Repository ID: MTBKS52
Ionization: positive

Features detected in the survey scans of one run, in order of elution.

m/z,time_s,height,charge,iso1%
421.328,982,1.7e1,-,-
651.637,982,7.0e1,-,-
498.499,982,5.0e1,-,-
509.486,982,3.2e1,-,-
676.655,983,8.6e1,-,-
579.558,983,7.7e1,-,-
546.499,983,6.1e1,-,-
436.388,983,1.9e1,-,-
692.700,983,7.5e1,-,-
686.645,983,6.0e1,-,-
584.580,983,5.1e1,-,-
687.639,983,4.7e1,-,-
136.020,983,2.7e1,-,-
102.092,983,2.6e1,-,-
659.605,984,6.6e1,-,-
589.524,984,5.2e1,-,-
657.589,984,4.7e1,-,-
573.504,984,3.9e1,-,-
504.444,984,3.1e1,-,-
112.520,984,1.7e1,-,-
617.575,984,7.1e1,-,-
265.966,984,4.8e1,-,-
756.732,984,2.3e1,-,-
514.513,984,1.9e1,-,-
563.520,985,7.6e1,-,-
522.502,985,7.4e1,-,-
565.550,985,6.9e1,-,-
495.473,985,2.5e1,-,-
633.602,985,8.2e1,-,-
629.558,985,5.5e1,-,-
143.964,985,4.3e1,-,-
492.452,985,3.4e1,-,-
511.481,985,2.9e1,-,-
115.082,985,2.2e1,-,-
562.522,986,9.5e1,-,-
633.588,986,7.8e1,-,-
553.537,986,6.2e1,-,-
661.613,986,6.0e1,-,-
671.619,986,4.7e1,-,-
102.069,986,1.5e1,-,-
574.518,986,8.2e1,-,-
579.544,986,8.0e1,-,-
702.675,987,6.0e1,-,-
482.467,987,4.3e1,-,-
139.990,987,3.9e1,-,-
406.329,987,8.2e1,-,-
601.539,987,6.3e1,-,-
430.911,987,5.3e1,-,-
585.490,987,2.8e1,-,-
588.540,988,8.7e1,-,-
565.540,988,7.5e1,-,-
655.588,988,4.7e1,-,-
591.548,988,7.9e1,-,-
628.579,988,6.9e1,-,-
573.507,988,5.2e1,-,-
644.606,989,9.5e1,-,-
484.484,989,3.7e1,-,-
609.609,989,8.3e1,-,-
532.478,989,4.9e1,-,-
112.015,989,4.8e1,-,-
707.677,989,4.3e1,-,-
693.649,989,4.2e1,-,-
725.632,989,2.4e1,-,-
494.433,989,2.4e1,-,-
792.696,989,1.6e1,-,-
540.541,990,8.7e1,-,-
158.969,990,7.5e1,-,-
560.507,990,7.5e1,-,-
637.629,990,6.8e1,-,-
720.726,990,4.5e1,-,-
548.512,990,8.9e1,-,-
631.584,990,7.2e1,-,-
586.533,990,5.7e1,-,-
673.641,990,5.1e1,-,-
611.167,990,4.3e1,-,-
186.148,990,2.0e1,-,-
456.467,990,1.6e1,-,-
676.665,991,9.0e1,-,-
624.636,991,7.7e1,-,-
610.189,991,6.4e1,-,-
626.526,991,3.2e1,-,-
658.633,991,8.7e1,-,-
647.614,991,6.8e1,-,-
684.617,991,4.7e1,-,-
146.984,991,4.2e1,-,-
726.697,991,2.8e1,-,-
103.956,991,2.5e1,-,-
602.551,992,9.0e1,-,-
571.467,992,3.9e1,-,-
743.668,992,3.3e1,-,-
627.522,992,3.1e1,-,-
595.584,992,8.0e1,-,-
534.497,992,7.5e1,-,-
687.641,992,5.5e1,-,-
698.662,992,5.1e1,-,-
532.496,992,4.2e1,-,-
115.088,992,3.3e1,-,-
500.495,992,2.6e1,-,-
537.512,993,6.3e1,-,-
674.639,993,7.4e1,-,-
